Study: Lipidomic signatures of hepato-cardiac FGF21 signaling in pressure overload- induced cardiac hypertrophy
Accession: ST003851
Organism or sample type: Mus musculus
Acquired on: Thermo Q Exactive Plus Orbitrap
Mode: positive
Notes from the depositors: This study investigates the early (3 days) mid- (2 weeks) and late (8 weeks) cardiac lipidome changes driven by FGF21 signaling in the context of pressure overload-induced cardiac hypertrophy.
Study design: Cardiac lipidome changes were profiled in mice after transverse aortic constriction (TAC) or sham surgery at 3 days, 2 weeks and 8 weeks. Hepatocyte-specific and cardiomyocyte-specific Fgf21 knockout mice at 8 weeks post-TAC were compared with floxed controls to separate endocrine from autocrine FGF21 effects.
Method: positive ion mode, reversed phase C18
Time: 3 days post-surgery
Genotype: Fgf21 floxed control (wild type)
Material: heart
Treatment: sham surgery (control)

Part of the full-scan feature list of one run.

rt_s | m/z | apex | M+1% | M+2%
1021 | 942.8852 | 6.5e5 | 67 | -
1021 | 958.9171 | 5.6e5 | - | -
1021 | 932.9014 | 4.0e5 | - | -
1021 | 1121.0187 | 1.5e5 | 81 | -
1021 | 1108.0083 | 1.3e5 | - | -
1021 | 1026.9788 | 1.3e5 | - | -
1023 | 992.9001 | 1.0e6 | 67 | -
1025 | 1056.9886 | 1.7e6 | 70 | -
1025 | 966.8848 | 8.3e5 | 67 | -
1026 | 1044.9888 | 1.4e6 | 73 | 24
1026 | 1071.0047 | 1.3e6 | 76 | 29
1026 | 1054.9738 | 8.2e5 | 77 | -
1026 | 1083.0044 | 5.5e5 | 79 | -
1026 | 1097.0200 | 4.7e5 | - | -
1026 | 991.8665 | 4.6e5 | 74 | 25
1026 | 965.8509 | 4.2e5 | 65 | -
1026 | 468.3895 | 1.2e5 | - | -
1026 | 193.1223 | 1.0e5 | - | -
1026 | 564.3744 | 8.7e4 | - | -
1027 | 908.8642 | 1.1e6 | 61 | -
1027 | 976.9271 | 9.7e5 | 67 | 29
1027 | 1018.9733 | 6.1e5 | 72 | -
1027 | 986.8885 | 4.3e5 | 96 | -
1027 | 950.9113 | 3.3e5 | - | -
1027 | 834.8274 | 2.7e5 | 53 | -
1027 | 1039.9440 | 2.3e5 | - | -
1027 | 1020.9317 | 1.9e5 | - | -
1027 | 1109.0199 | 7.2e4 | - | -
1028 | 994.9163 | 5.5e5 | 73 | -
1028 | 992.9583 | 2.2e5 | - | -
1028 | 1036.9618 | 2.0e5 | 78 | -
1028 | 1064.9926 | 1.3e5 | - | -
1028 | 625.6441 | 7.3e4 | - | -
1030 | 968.9008 | 5.4e5 | 62 | -
1030 | 1010.9480 | 2.1e5 | - | -
1030 | 1105.9935 | 1.1e5 | - | -
1030 | 1052.9934 | 8.9e4 | - | -
1031 | 860.8433 | 2.2e5 | 62 | -
1031 | 886.8589 | 1.5e5 | 61 | -
1032 | 1026.9428 | 2.5e5 | - | -
